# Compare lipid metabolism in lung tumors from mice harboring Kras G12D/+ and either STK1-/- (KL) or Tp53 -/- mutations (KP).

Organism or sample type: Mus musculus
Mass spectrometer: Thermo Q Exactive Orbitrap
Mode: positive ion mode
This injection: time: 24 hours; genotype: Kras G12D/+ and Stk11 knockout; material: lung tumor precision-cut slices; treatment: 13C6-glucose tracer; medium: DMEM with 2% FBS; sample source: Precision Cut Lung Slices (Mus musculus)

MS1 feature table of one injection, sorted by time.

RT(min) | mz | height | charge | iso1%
6.50 | 299.305 | 9.4e5 | 1 | 22
6.51 | 276.289 | 2.2e6 | 1 | 17
6.52 | 638.402 | 1.9e6 | 1 | 34
6.52 | 356.246 | 1.2e6 | 1 | 14
6.53 | 398.326 | 6.0e6 | 1 | 26
6.54 | 498.281 | 2.5e6 | 1 | 30
6.54 | 498.336 | 2.3e6 | 1 | 14
6.55 | 426.261 | 2.0e6 | 1 | 21
6.56 | 498.398 | 3.3e6 | 1 | 29
6.56 | 532.279 | 1.1e6 | - | -
6.56 | 519.315 | 1.0e6 | - | -
6.58 | 564.305 | 9.2e5 | 1 | 30
6.59 | 545.333 | 1.0e6 | 1 | 26
6.60 | 542.323 | 8.1e6 | 1 | 32
6.60 | 584.472 | 9.2e5 | 1 | 32
6.61 | 383.246 | 2.5e6 | 1 | 19
6.61 | 400.272 | 1.0e6 | 1 | 27
6.62 | 313.273 | 7.1e6 | 1 | 18
6.62 | 449.266 | 5.0e6 | 1 | 23
6.62 | 507.269 | 4.1e6 | 1 | 25
6.62 | 303.289 | 3.7e6 | 1 | 19
6.62 | 452.277 | 2.5e6 | 1 | 23
6.62 | 473.296 | 2.4e6 | 1 | 18
6.62 | 491.307 | 2.2e6 | - | -
6.62 | 320.315 | 2.2e6 | 1 | 19
6.62 | 540.446 | 2.1e6 | 1 | 30
6.62 | 316.283 | 1.4e6 | 1 | 16
6.62 | 455.286 | 1.4e6 | 1 | 19
6.63 | 518.323 | 5.9e6 | 1 | 27
6.63 | 454.373 | 3.2e6 | 1 | 24
6.63 | 652.418 | 4.5e6 | 1 | 33
6.63 | 496.419 | 3.0e6 | 1 | 28
6.63 | 576.377 | 1.2e6 | 1 | 27
6.64 | 339.289 | 4.2e6 | 1 | 22
6.64 | 347.315 | 3.6e6 | 1 | 21
6.65 | 488.325 | 5.0e6 | 1 | 22
6.65 | 364.342 | 4.2e6 | 1 | 21
6.65 | 444.298 | 3.5e6 | 1 | 19
6.65 | 408.368 | 3.3e6 | 1 | 24
6.65 | 452.394 | 3.1e6 | 1 | 26
6.65 | 532.351 | 2.9e6 | 1 | 28
6.65 | 391.341 | 1.4e6 | 1 | 24
6.65 | 449.254 | 1.3e6 | 1 | 22
6.65 | 511.302 | 1.1e6 | 1 | 28
6.67 | 332.331 | 8.2e6 | 1 | 24
6.67 | 351.298 | 1.1e6 | 1 | 22
6.68 | 581.308 | 1.9e6 | 1 | 30
6.68 | 500.276 | 1.9e6 | 1 | 28
6.69 | 487.356 | 3.7e6 | 1 | 26
6.69 | 655.315 | 1.1e6 | 1 | 38
6.69 | 599.319 | 9.3e5 | 1 | 32
6.70 | 482.324 | 9.7e6 | 1 | 27
6.70 | 410.347 | 2.4e6 | 1 | 21
6.71 | 546.399 | 9.5e5 | - | -
6.72 | 524.297 | 2.5e6 | 1 | 22
6.73 | 553.372 | 2.2e6 | - | -
6.73 | 329.159 | 1.2e6 | 1 | 24
6.74 | 403.232 | 2.8e6 | 1 | 22
6.75 | 519.315 | 3.4e6 | 1 | 22
6.75 | 532.279 | 3.3e6 | - | -
6.75 | 397.331 | 9.7e5 | 1 | 24
6.75 | 504.305 | 9.5e5 | 1 | 47
6.77 | 688.415 | 5.8e6 | 1 | 39
6.78 | 452.277 | 8.4e6 | 1 | 22
6.78 | 455.286 | 1.6e6 | 1 | 20
6.78 | 445.308 | 1.3e6 | 1 | 28
6.79 | 349.294 | 1.3e6 | 1 | 18
6.80 | 533.284 | 2.4e6 | 1 | 22
6.80 | 475.281 | 1.8e6 | 1 | 23
6.80 | 366.321 | 1.2e6 | 1 | 17
6.81 | 511.303 | 5.0e6 | 1 | 28
6.81 | 493.293 | 4.4e6 | - | -
6.82 | 339.289 | 2.3e6 | 1 | 23
6.83 | 559.323 | 3.8e6 | 1 | 27
6.83 | 542.321 | 9.4e6 | 1 | 27
6.83 | 424.342 | 4.2e6 | 1 | 26
6.83 | 332.320 | 1.7e6 | 1 | 19
6.83 | 545.332 | 1.6e6 | 1 | 24
6.83 | 622.407 | 9.5e5 | 1 | 36
6.86 | 547.349 | 1.0e7 | 1 | 27
6.86 | 566.321 | 6.1e6 | 1 | 32
6.86 | 313.321 | 3.0e6 | 1 | 19
6.86 | 452.313 | 1.2e6 | 1 | 22
6.87 | 454.329 | 1.0e7 | 1 | 23
6.87 | 571.349 | 4.3e6 | 1 | 28
6.87 | 574.339 | 3.5e6 | 1 | 27
6.87 | 448.342 | 2.5e6 | 1 | 23
6.87 | 592.350 | 1.7e6 | 1 | 26
6.88 | 476.311 | 1.1e6 | 1 | 24
6.89 | 485.334 | 3.6e6 | 1 | 21
6.89 | 398.326 | 9.2e5 | 1 | 24
6.90 | 504.306 | 4.9e6 | 1 | 23
6.90 | 509.337 | 2.9e6 | 1 | 27
6.90 | 387.129 | 1.4e6 | 1 | 20
6.90 | 305.268 | 1.8e6 | 1 | 18
6.91 | 517.329 | 4.4e6 | 1 | 25
6.92 | 556.441 | 1.1e6 | 1 | 32
6.93 | 478.293 | 5.6e6 | 1 | 25
6.93 | 481.303 | 1.3e6 | - | -
6.95 | 508.339 | 1.6e6 | - | -
6.96 | 526.292 | 8.3e6 | 1 | 28
6.96 | 529.302 | 2.3e6 | 1 | 24
6.96 | 524.274 | 2.2e6 | 1 | 26
6.96 | 284.294 | 1.3e6 | 1 | 19
6.96 | 548.274 | 9.2e5 | 1 | 37
6.97 | 410.266 | 2.9e6 | 1 | 20
6.97 | 505.302 | 2.5e6 | 1 | 22
6.97 | 348.274 | 1.2e6 | 1 | 16
6.97 | 412.282 | 1.0e6 | 1 | 22
6.97 | 445.308 | 6.8e6 | 1 | 20
6.98 | 311.294 | 3.0e6 | 1 | 21
6.98 | 413.348 | 1.2e6 | 1 | 20
6.99 | 261.242 | 1.0e6 | 1 | 16
7.00 | 486.323 | 4.1e6 | 1 | 22
7.00 | 332.320 | 1.6e6 | 1 | 24
7.00 | 468.312 | 1.3e6 | 1 | 23
7.00 | 526.315 | 1.1e6 | 1 | 24
7.01 | 504.334 | 4.2e6 | 1 | 26
7.01 | 512.416 | 1.6e6 | 1 | 29
7.01 | 579.387 | 9.6e5 | - | -
7.01 | 606.295 | 9.6e5 | 1 | 31
7.02 | 558.295 | 1.4e6 | 1 | 35
7.02 | 582.295 | 1.2e6 | - | -
7.04 | 326.378 | 7.0e6 | 1 | 23
7.04 | 593.331 | 1.2e6 | 1 | 30
7.05 | 443.326 | 1.0e6 | 1 | 34
7.06 | 569.333 | 1.6e6 | 1 | 29
7.08 | 356.315 | 1.2e6 | 1 | 24
7.09 | 468.389 | 2.0e6 | 1 | 24
7.09 | 480.345 | 1.5e6 | 1 | 27
7.09 | 548.274 | 1.3e6 | 1 | 34
7.10 | 422.323 | 1.0e6 | 1 | 21
7.11 | 529.302 | 6.1e6 | 1 | 26
7.11 | 524.274 | 1.8e6 | 1 | 36
7.11 | 570.355 | 1.8e6 | - | -
7.11 | 481.302 | 2.9e6 | 1 | 22
7.11 | 410.375 | 1.1e6 | 1 | 32
7.11 | 412.382 | 1.0e6 | 1 | 32
7.12 | 505.301 | 6.0e6 | 1 | 26
7.12 | 510.386 | 3.3e6 | - | -
7.13 | 511.389 | 5.6e6 | 1 | 31
7.13 | 507.375 | 5.3e6 | - | -
7.13 | 508.379 | 4.3e6 | - | -
7.13 | 506.372 | 3.4e6 | - | -
7.13 | 504.365 | 2.1e6 | - | -
7.13 | 503.361 | 1.6e6 | - | -
7.15 | 509.382 | 6.2e6 | - | -
7.15 | 513.396 | 3.4e6 | 1 | 17
7.15 | 478.328 | 1.7e6 | 1 | 28
7.16 | 508.339 | 3.1e6 | 1 | 32
7.16 | 505.369 | 3.0e6 | - | -
7.18 | 424.363 | 2.2e6 | 1 | 21
7.20 | 555.387 | 1.7e6 | 1 | 27
7.21 | 546.355 | 1.8e6 | 1 | 34
7.24 | 457.302 | 3.9e6 | 1 | 20
7.24 | 313.273 | 2.7e6 | 1 | 19
7.24 | 476.274 | 1.7e6 | 1 | 24
7.24 | 580.360 | 7.5e6 | 1 | 28
7.24 | 634.368 | 1.4e6 | 1 | 30
7.24 | 676.417 | 1.3e6 | 1 | 34
7.25 | 289.323 | 3.5e6 | 1 | 20
7.25 | 329.247 | 2.9e6 | 1 | 22
7.26 | 351.229 | 1.1e7 | 1 | 23
7.26 | 399.358 | 9.3e6 | 1 | 24
7.26 | 307.333 | 4.5e6 | 1 | 20
7.26 | 421.339 | 2.0e6 | 1 | 27
7.26 | 648.384 | 1.9e6 | 1 | 34
7.26 | 373.211 | 1.2e6 | 1 | 21
7.27 | 594.376 | 1.1e7 | 1 | 33
7.27 | 300.289 | 8.9e6 | 1 | 18
7.27 | 282.279 | 8.0e6 | 1 | 20
7.27 | 380.336 | 1.9e6 | - | -
7.27 | 660.467 | 1.8e6 | 1 | 35
7.27 | 363.310 | 1.6e6 | 1 | 24
7.27 | 597.386 | 1.5e6 | 1 | 26
7.27 | 592.337 | 1.2e6 | 1 | 34
7.27 | 381.335 | 1.1e6 | 1 | 26
7.27 | 285.242 | 1.1e6 | 1 | 17
7.27 | 665.422 | 9.4e5 | - | -
7.28 | 570.355 | 7.1e6 | 1 | 30
7.28 | 583.323 | 5.8e6 | 1 | 24
7.28 | 601.334 | 2.8e6 | 1 | 29
7.28 | 258.279 | 1.5e6 | 1 | 18
7.28 | 586.333 | 1.3e6 | 1 | 22
7.28 | 573.364 | 1.3e6 | 1 | 29
7.28 | 341.304 | 1.1e6 | - | -
7.30 | 521.331 | 3.7e6 | - | -
7.30 | 534.295 | 3.6e6 | - | -
7.30 | 608.391 | 9.7e5 | 1 | 42
7.32 | 526.313 | 4.2e6 | - | -
7.32 | 515.312 | 1.7e6 | 2 | 42
7.32 | 522.334 | 1.1e6 | - | -
7.33 | 513.396 | 8.2e6 | - | -
7.33 | 515.402 | 2.0e6 | - | -
7.34 | 508.379 | 8.1e6 | - | -
7.34 | 506.372 | 7.0e6 | - | -
7.34 | 505.368 | 6.9e6 | - | -
7.34 | 478.329 | 3.6e6 | - | -
7.34 | 478.319 | 1.3e6 | 1 | 37
7.35 | 504.365 | 3.7e6 | - | -
7.35 | 404.315 | 3.5e6 | 1 | 29
7.36 | 503.361 | 2.8e6 | - | -
7.36 | 370.331 | 1.6e6 | - | -
7.36 | 514.399 | 1.2e6 | - | -
7.37 | 527.317 | 1.2e6 | - | -
7.38 | 525.365 | 5.0e6 | 1 | 28
7.38 | 479.332 | 1.0e6 | - | -
7.38 | 546.355 | 3.2e6 | 1 | 36
7.38 | 370.331 | 2.3e6 | 1 | 28
7.38 | 322.274 | 1.8e6 | 1 | 21
7.39 | 528.307 | 1.7e6 | 1 | 43
7.40 | 319.284 | 1.5e6 | 1 | 19
7.41 | 426.357 | 6.7e6 | 1 | 27
7.42 | 315.174 | 2.7e6 | 1 | 27
7.44 | 475.297 | 1.8e6 | 1 | 30
7.44 | 469.343 | 1.6e6 | 1 | 27
7.45 | 436.282 | 2.0e6 | 1 | 24
7.45 | 467.336 | 1.9e6 | - | -
7.45 | 288.252 | 3.0e6 | 1 | 14
7.45 | 465.329 | 1.5e6 | - | -
7.45 | 336.326 | 1.2e6 | - | -
7.45 | 471.349 | 1.1e6 | 1 | 14
7.46 | 622.407 | 4.8e6 | 1 | 34
7.46 | 476.274 | 3.7e6 | 1 | 23
7.46 | 285.242 | 3.4e6 | 1 | 18
7.46 | 555.388 | 2.3e6 | 1 | 26
7.46 | 306.263 | 2.3e6 | 1 | 14
7.46 | 303.253 | 2.1e6 | 1 | 19
7.47 | 504.307 | 1.3e6 | - | -
7.47 | 622.371 | 9.2e5 | 1 | 30
7.48 | 674.483 | 2.6e6 | 1 | 36
7.49 | 480.308 | 4.5e6 | 1 | 26
7.49 | 409.331 | 4.0e6 | 1 | 26
7.49 | 570.355 | 1.2e6 | 1 | 35
7.52 | 275.258 | 1.7e6 | 1 | 17
7.53 | 309.349 | 5.3e6 | 1 | 21
7.53 | 636.387 | 9.2e5 | - | -
7.54 | 302.305 | 9.8e6 | 1 | 21
7.54 | 636.423 | 3.2e6 | 1 | 40
7.55 | 360.362 | 1.8e6 | - | -
7.56 | 430.331 | 1.5e6 | 1 | 28
7.57 | 352.320 | 2.9e6 | 1 | 24
7.57 | 462.297 | 1.5e6 | 1 | 22
7.58 | 694.465 | 4.0e6 | 1 | 36
7.58 | 560.311 | 1.6e6 | 1 | 27
7.59 | 547.347 | 3.5e6 | 1 | 24
7.59 | 572.370 | 1.4e6 | 1 | 34
7.59 | 581.403 | 1.1e6 | 1 | 27
7.60 | 515.387 | 7.1e6 | 1 | 27
7.60 | 638.439 | 4.5e6 | 1 | 34
7.60 | 342.336 | 9.2e5 | - | -
7.62 | 660.421 | 9.3e5 | - | -
7.63 | 417.336 | 3.3e6 | 1 | 29
7.63 | 435.346 | 9.3e5 | 1 | 28
7.64 | 399.325 | 1.9e6 | 1 | 25
7.65 | 379.238 | 1.9e6 | 1 | 25
7.67 | 510.355 | 8.0e6 | 1 | 28
7.68 | 301.211 | 1.9e6 | 1 | 13
7.68 | 457.328 | 1.6e6 | 1 | 26
7.69 | 688.499 | 9.4e6 | 1 | 39
7.69 | 693.454 | 7.3e6 | - | -
7.69 | 348.289 | 5.9e6 | 1 | 23
7.69 | 483.318 | 3.7e6 | 1 | 21
7.70 | 353.245 | 4.2e6 | 1 | 25
7.70 | 403.305 | 3.7e6 | 1 | 24
7.70 | 530.324 | 1.0e6 | 1 | 36
7.71 | 532.337 | 5.6e6 | 1 | 25
7.71 | 502.290 | 3.8e6 | 1 | 24
7.71 | 473.339 | 3.0e6 | 1 | 22
7.71 | 707.456 | 9.2e5 | 1 | 32
7.72 | 425.287 | 8.8e6 | 1 | 22
7.72 | 521.331 | 2.9e6 | 1 | 24
7.72 | 272.294 | 2.8e6 | 1 | 18
7.72 | 268.300 | 2.1e6 | 1 | 17
7.72 | 344.261 | 1.6e6 | 1 | 22
7.72 | 653.448 | 1.4e6 | - | -
7.72 | 284.295 | 1.4e6 | 1 | 18
7.72 | 602.370 | 1.3e6 | 1 | 30
7.72 | 346.295 | 1.2e6 | 1 | 23
7.72 | 371.326 | 9.4e5 | - | -
7.72 | 365.277 | 9.1e5 | - | -
7.72 | 332.278 | 7.0e6 | 1 | 17
7.72 | 311.258 | 4.5e6 | 1 | 20
7.72 | 314.268 | 2.5e6 | 1 | 19
7.72 | 566.381 | 1.2e6 | 1 | 24
7.73 | 429.318 | 3.9e6 | 1 | 23
7.73 | 261.088 | 1.5e6 | - | -
7.73 | 355.252 | 1.4e6 | 1 | 17
7.74 | 672.421 | 2.9e6 | 1 | 35
7.74 | 580.397 | 1.7e6 | - | -
7.74 | 343.295 | 1.6e6 | - | -
7.74 | 536.334 | 1.5e6 | 1 | 34
7.74 | 634.405 | 1.2e6 | 1 | 42
7.75 | 357.239 | 1.9e6 | 1 | 22
7.76 | 317.247 | 2.8e6 | 1 | 21
7.76 | 594.353 | 2.4e6 | 1 | 31
7.76 | 504.333 | 1.3e6 | - | -
7.77 | 572.370 | 3.9e6 | 1 | 37
7.77 | 269.247 | 1.8e6 | 1 | 18
7.77 | 391.312 | 1.5e6 | 1 | 16
7.77 | 545.360 | 1.2e6 | 1 | 29
7.77 | 575.381 | 1.1e6 | 1 | 30
7.78 | 385.292 | 5.9e6 | 1 | 20
7.78 | 363.310 | 3.2e6 | 1 | 21
7.78 | 383.347 | 1.6e6 | 1 | 16
7.79 | 366.320 | 9.3e6 | 1 | 19
7.79 | 518.301 | 1.7e6 | 1 | 30
7.80 | 537.368 | 1.0e7 | 1 | 29
7.81 | 660.423 | 1.0e6 | 1 | 33
7.83 | 520.316 | 1.8e6 | 1 | 25
7.83 | 514.380 | 1.4e6 | - | -
7.84 | 513.365 | 1.0e6 | 1 | 23
7.86 | 556.397 | 4.7e6 | 1 | 29
7.86 | 532.365 | 1.6e6 | 1 | 33
7.86 | 578.379 | 1.5e6 | 1 | 35
7.86 | 514.355 | 1.4e6 | - | -
7.87 | 530.324 | 3.6e6 | 1 | 27
7.88 | 327.231 | 2.9e6 | 1 | 23
7.89 | 350.326 | 9.8e5 | 1 | 24
7.90 | 440.305 | 3.4e6 | - | -
7.90 | 518.405 | 1.4e6 | 1 | 33
7.91 | 548.371 | 3.0e6 | 1 | 29
7.93 | 441.307 | 2.0e6 | 1 | 16
7.93 | 341.247 | 2.0e6 | 1 | 27
7.93 | 443.322 | 2.9e6 | 1 | 22
7.93 | 468.308 | 1.3e6 | 1 | 25
7.93 | 652.418 | 1.0e6 | 1 | 31
7.94 | 403.284 | 1.4e6 | 1 | 26
7.94 | 358.294 | 1.3e6 | 1 | 17
7.94 | 702.515 | 1.3e6 | 1 | 47
7.94 | 406.294 | 1.0e6 | 1 | 22
7.95 | 460.279 | 9.9e6 | 1 | 21
7.95 | 462.295 | 2.0e6 | 1 | 23
7.95 | 355.283 | 2.0e6 | 1 | 20
7.95 | 263.237 | 1.5e6 | 1 | 22
7.95 | 337.273 | 9.6e5 | 1 | 22
7.96 | 379.284 | 2.3e6 | 1 | 24
7.96 | 305.247 | 1.2e6 | 1 | 20
7.96 | 382.294 | 1.1e6 | 1 | 23
7.98 | 377.266 | 1.3e6 | 1 | 23
7.99 | 401.266 | 1.4e6 | - | -
7.99 | 380.276 | 1.1e6 | 1 | 17
8.00 | 506.361 | 1.8e6 | 1 | 26
8.03 | 530.358 | 1.5e6 | 1 | 26
8.06 | 508.376 | 4.9e6 | 1 | 30
8.08 | 546.353 | 8.2e6 | 1 | 28
8.10 | 527.380 | 5.1e6 | 1 | 23
8.11 | 1013.563 | 1.0e6 | 1 | 59
8.12 | 669.330 | 3.2e6 | 1 | 34
8.12 | 1296.086 | 1.2e6 | 2 | 224
8.13 | 1290.629 | 9.1e6 | 1 | 81
8.13 | 697.361 | 7.0e6 | 1 | 36
8.13 | 947.553 | 5.1e6 | 1 | 54
8.13 | 972.480 | 4.8e6 | 2 | 119
8.13 | 1295.585 | 3.4e6 | 1 | 81
8.13 | 686.357 | 3.2e6 | 1 | 34
8.13 | 974.958 | 2.7e6 | 2 | 106
8.13 | 1291.131 | 2.6e6 | 1 | 41
8.13 | 675.260 | 2.1e6 | 1 | 40
8.13 | 656.808 | 1.9e6 | 2 | 75
8.13 | 1273.603 | 1.8e6 | 1 | 82
8.13 | 581.242 | 1.5e6 | 1 | 27
8.13 | 1293.106 | 1.3e6 | 2 | 122
8.13 | 977.436 | 1.1e6 | 2 | 103
8.14 | 696.353 | 5.7e6 | - | -
8.16 | 686.438 | 1.1e6 | 1 | 45
8.17 | 716.530 | 2.2e6 | 1 | 43
8.17 | 721.485 | 1.9e6 | 1 | 43
8.18 | 678.470 | 1.4e6 | 1 | 43
8.19 | 504.306 | 1.3e6 | 1 | 30
8.21 | 622.408 | 1.7e6 | 1 | 33
8.21 | 651.444 | 1.8e6 | 1 | 27
8.22 | 646.489 | 9.4e5 | 1 | 39
8.24 | 507.360 | 1.5e6 | 1 | 21
8.32 | 549.362 | 5.3e6 | 1 | 24
8.32 | 562.326 | 4.3e6 | 1 | 26
8.32 | 1069.716 | 3.0e6 | 1 | 61
8.32 | 1050.744 | 3.0e6 | 1 | 49
8.32 | 583.419 | 2.0e6 | 1 | 25
8.32 | 539.421 | 1.0e6 | 1 | 44
8.32 | 702.514 | 9.5e5 | 1 | 39
8.32 | 537.414 | 9.3e5 | - | -
8.34 | 828.538 | 1.1e6 | - | -
8.35 | 686.438 | 1.2e6 | 1 | 39
8.39 | 1005.688 | 1.0e6 | 1 | 57
8.41 | 963.641 | 5.9e6 | 1 | 50
8.41 | 504.306 | 4.1e6 | 1 | 27
8.41 | 703.538 | 9.5e5 | 1 | 44
8.41 | 680.450 | 5.0e6 | 1 | 38
8.41 | 985.623 | 1.5e6 | 1 | 52
8.41 | 700.454 | 1.2e6 | 1 | 44
8.41 | 966.651 | 1.2e6 | 1 | 49
8.41 | 730.546 | 1.1e6 | 1 | 44
8.44 | 523.325 | 2.8e6 | 1 | 26
8.44 | 669.332 | 2.0e6 | 1 | 36
8.44 | 660.505 | 1.9e6 | 1 | 40
8.45 | 665.460 | 2.4e6 | 1 | 37
8.47 | 686.553 | 1.8e6 | 1 | 37
8.47 | 683.543 | 1.1e6 | 1 | 44
8.49 | 550.387 | 2.5e6 | 1 | 31
